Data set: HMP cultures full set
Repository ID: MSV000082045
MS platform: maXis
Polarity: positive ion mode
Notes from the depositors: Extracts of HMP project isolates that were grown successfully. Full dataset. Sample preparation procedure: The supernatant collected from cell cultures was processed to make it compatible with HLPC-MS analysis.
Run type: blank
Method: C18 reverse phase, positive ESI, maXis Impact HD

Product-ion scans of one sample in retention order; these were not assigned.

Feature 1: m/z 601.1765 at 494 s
strong (>30%): 601.181
medium (5-30%): 91.059 149.045 223.071 224.067 225.042 284.821 286.015 287.004 299.066 301.046 431.086 598.202 599.169 599.206
weak (<5%): 75.050 163.060 167.050 169.031 189.053 204.094 207.032 209.028 251.986 297.109 302.055 360.029 503.116

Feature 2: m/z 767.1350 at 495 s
strong (>30%): 767.136
weak (<5%): 149.047 180.980 208.034 219.047 223.066 225.048 227.043 239.091 281.058 300.058 357.071 371.103 418.989 429.080 432.073 489.060 490.059 491.058 550.024 565.068 582.085 735.598 763.243 764.197 764.258 765.170 765.221

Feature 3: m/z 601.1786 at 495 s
strong (>30%): 601.177
medium (5-30%): 267.005 299.059 357.071 431.090 599.191 599.218
weak (<5%): 122.093 144.078 149.050 150.063 168.035 172.010 190.889 217.007 227.052 238.135 249.058 266.011 269.992 288.008 302.067 303.057 304.147 343.765 355.055 361.036 511.176

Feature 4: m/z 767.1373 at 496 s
strong (>30%): 767.136
weak (<5%): 149.052 151.040 167.054 224.062 225.044 299.055 300.062 344.978 356.074 359.026 372.106 373.098 401.986 415.035 421.994 432.073 489.060 490.056 491.058 492.053 507.083 625.045 729.145 763.247 764.242 765.216 765.492

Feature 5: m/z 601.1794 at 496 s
strong (>30%): 601.178
medium (5-30%): 226.043 301.059 598.198 599.152 599.219
weak (<5%): 80.944 135.113 149.046 167.083 191.907 240.975 267.035 269.978 299.077 300.059 300.792 321.905 332.933 361.023 416.053 430.092 432.087 468.138 473.413 557.416 582.067 590.803

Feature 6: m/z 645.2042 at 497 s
strong (>30%): 645.207
medium (5-30%): 149.045 207.031 223.062 225.039 227.041 237.077 266.995 283.054 285.011 299.054 355.064 371.099 417.031 431.078 506.105
weak (<5%): 238.072 268.005 269.006 286.010 300.066 346.974 357.062 419.021 445.116 504.104 642.213 643.242

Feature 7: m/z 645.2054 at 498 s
strong (>30%): 645.205
weak (<5%): 167.055 207.033 223.065 224.063 225.046 226.045 227.039 237.079 299.061 301.066 326.965 346.975 355.066 357.072 371.106 373.073 416.034 417.035 429.082 433.064 434.063 435.064 505.111 506.114 507.100 642.240 643.201

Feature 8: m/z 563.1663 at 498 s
strong (>30%): 225.045 281.048 299.062 300.061 415.037 503.109
medium (5-30%): 147.063 149.042 167.057 191.000 207.031 223.062 226.042 227.034 267.003 281.074 283.029 285.007 286.012 297.078 301.055 326.970 344.974 359.024 416.033 417.021 431.059 561.135

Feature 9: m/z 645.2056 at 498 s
strong (>30%): 645.206
medium (5-30%): 505.104
weak (<5%): 191.000 209.018 225.052 226.046 239.115 245.045 270.974 283.029 296.951 299.061 300.059 333.128 345.982 346.963 355.073 357.069 371.103 417.037 429.090 433.064 506.109 619.337 642.184 642.232 643.186 643.236

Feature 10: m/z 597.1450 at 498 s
strong (>30%): 597.147
medium (5-30%): 223.064 225.044 281.051 299.064 300.072 355.074 360.031 543.107 595.243
weak (<5%): 91.056 149.042 191.003 239.096 256.166 267.015 268.014 268.992 285.012 297.092 298.085 301.057 356.068 359.016 374.080 416.029 429.123 430.100

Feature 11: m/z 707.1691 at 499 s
strong (>30%): 707.166
medium (5-30%): 299.062 356.073 537.961 704.201 705.175 705.227
weak (<5%): 109.074 122.094 137.104 140.074 192.003 194.022 221.081 237.078 266.988 290.074 301.067 313.121 342.030 355.075 359.038 429.759 448.119 475.015 489.076 679.752 703.272

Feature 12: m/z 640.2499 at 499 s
strong (>30%): 149.046 225.044 239.092 281.054 299.062 300.064 301.059 344.970 355.071 359.030 431.077 503.114 504.098 505.104
medium (5-30%): 207.034 209.013 211.000 223.066 266.997 283.031 285.012 346.971 415.038 416.029 419.001 432.064 534.970 549.023

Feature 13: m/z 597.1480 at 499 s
strong (>30%): 597.150
medium (5-30%): 207.032 209.010 225.045 226.041 239.097 266.997 268.983 282.051 285.011 299.059 300.052 301.064 327.003 355.068 356.065 359.026 373.072 400.980 429.086 432.080 595.235
weak (<5%): 149.045 167.058 248.986 297.097 345.980 357.065

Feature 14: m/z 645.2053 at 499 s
strong (>30%): 645.201
medium (5-30%): 223.067 243.059 269.004 281.041 285.017 299.065 300.065 346.976 355.071 357.058 358.079 359.027 417.039 429.031 506.104 506.152 643.189
weak (<5%): 149.044 149.066 281.021 301.052 326.971 371.095 404.760 420.998 460.989 619.899

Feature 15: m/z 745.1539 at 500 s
strong (>30%): 149.046 223.065 225.042 239.093 266.999 281.045 299.060 355.072 356.069 371.103 418.995 420.000 429.088 431.088 489.056 505.086
medium (5-30%): 209.008 221.082 285.009 300.060 301.058 357.066 359.022 372.114 415.040 490.053 491.056 506.087

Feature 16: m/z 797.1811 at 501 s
strong (>30%): 797.181
medium (5-30%): 225.042 237.077 238.061 238.086 299.067 793.179 794.271 795.221
weak (<5%): 153.089 166.983 223.049 224.020 225.017 253.071 268.984 346.934 346.987 357.096 359.024 381.062 418.985 419.025 430.081 504.980 642.068 784.720 795.452

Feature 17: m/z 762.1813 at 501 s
strong (>30%): 149.046 223.064 225.043 299.061 355.071 418.998 489.058 490.057 505.085 711.112
medium (5-30%): 91.058 148.066 207.031 239.087 285.011 297.074 344.975 356.070 357.071 359.024 371.106 400.983 420.000 420.993 475.000 563.078 712.105 760.269

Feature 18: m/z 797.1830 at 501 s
strong (>30%): 795.219 797.184
medium (5-30%): 147.060 149.047 223.070 237.078 285.011 286.008 299.071 300.067 794.301
weak (<5%): 165.073 177.070 188.092 207.031 229.146 239.077 239.103 281.053 298.971 355.073 429.054 479.966 491.028 711.150 793.275 793.324 794.510

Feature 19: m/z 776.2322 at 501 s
strong (>30%): 223.065 225.043 285.009 299.063 355.070 371.101 372.103 445.119
medium (5-30%): 149.043 167.056 207.033 226.045 267.000 281.050 283.030 286.009 287.006 297.083 300.061 356.070 357.069 359.026 360.029 373.094 429.088 430.088 446.124 503.106

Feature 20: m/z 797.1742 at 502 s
strong (>30%): 299.063 797.172
medium (5-30%): 149.046 167.058 221.078 225.043 227.059 238.082 239.091 266.998 281.050 285.004 295.108 341.014 345.005 355.073 356.068 357.074 359.031 360.037 373.439 415.034 418.995 429.094 467.091 503.116 794.188 795.224

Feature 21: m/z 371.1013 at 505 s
strong (>30%): 285.011 355.071 356.070
medium (5-30%): 91.057 147.064 207.034 209.008 240.946 248.993 250.968 265.020 267.000 267.999 268.980 281.049 283.028 286.009 287.012 299.063 300.062 303.015 357.067
weak (<5%): 92.059 149.045 151.026 196.964 269.982 371.096

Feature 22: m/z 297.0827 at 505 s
strong (>30%): 225.047 248.988 267.001 281.051 283.032
medium (5-30%): 91.057 203.000 206.997 207.038 209.015 210.994 212.999 226.042 227.018 227.047 238.964 250.986 264.975 265.017 268.003 268.996 273.032 282.050 284.026 285.027 286.025 295.106 297.085

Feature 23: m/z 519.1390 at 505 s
strong (>30%): 167.056 299.062
medium (5-30%): 147.064 149.044 165.077 221.084 223.065 225.043 239.100 265.016 266.996 281.049 282.053 283.027 300.066 301.059 344.976 359.028 360.034 415.039 416.035 417.038 503.106
weak (<5%): 151.041 195.000 326.969 361.029 402.976

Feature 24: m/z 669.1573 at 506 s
strong (>30%): 225.045 285.008 299.061 355.071 371.099
medium (5-30%): 149.045 167.057 207.034 223.062 227.030 265.022 266.997 268.992 281.049 283.031 286.013 297.082 300.064 341.014 344.991 356.063 357.068 359.025 373.086 402.982 429.092 430.090 489.056

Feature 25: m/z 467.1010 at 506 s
strong (>30%): 467.103
weak (<5%): 133.051 135.114 139.116 209.016 211.011 214.147 223.062 225.035 226.052 268.997 282.051 284.829 285.012 287.013 299.066 301.059 305.207 324.188 347.027 359.062 359.968 361.022 386.993 415.039 431.101 462.954 465.251

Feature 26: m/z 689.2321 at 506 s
strong (>30%): 689.234
medium (5-30%): 225.060 268.985 281.053 285.011 299.049 311.105 355.066 356.072 373.098 402.976 403.967 415.035 416.049 417.036 491.059 686.224 687.396
weak (<5%): 149.047 182.899 207.023 241.036 266.997 341.008 344.972 371.101 430.155 492.049

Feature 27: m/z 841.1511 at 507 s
strong (>30%): 841.154
medium (5-30%): 207.036 223.064 225.044 239.101 285.010 299.067 355.071 781.193 782.195 783.164 785.193 837.252 839.248
weak (<5%): 80.948 147.064 150.025 173.083 191.024 305.084 415.028 415.763 427.731 489.059 582.085 784.193 838.281 839.148

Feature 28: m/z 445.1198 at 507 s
strong (>30%): 149.045 225.042 359.027 360.029
medium (5-30%): 91.056 147.067 167.056 173.992 207.035 209.010 223.064 266.997 268.972 283.034 286.003 324.985 341.017 341.056 343.001 343.992 355.076 356.063 357.069 361.027 429.092 430.081 431.083 443.304

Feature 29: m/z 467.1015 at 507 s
strong (>30%): 467.102
weak (<5%): 80.949 117.959 133.046 136.054 157.014 165.073 193.082 206.953 225.069 226.041 263.886 269.975 282.055 286.008 299.064 300.063 316.061 355.071 359.028 360.037 361.026 431.116 432.093 464.167

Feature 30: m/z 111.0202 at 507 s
strong (>30%): 88.004 97.009
medium (5-30%): 78.999 89.000 96.916 98.006 100.017 106.015 109.020
weak (<5%): 83.999 93.958 101.014 107.011
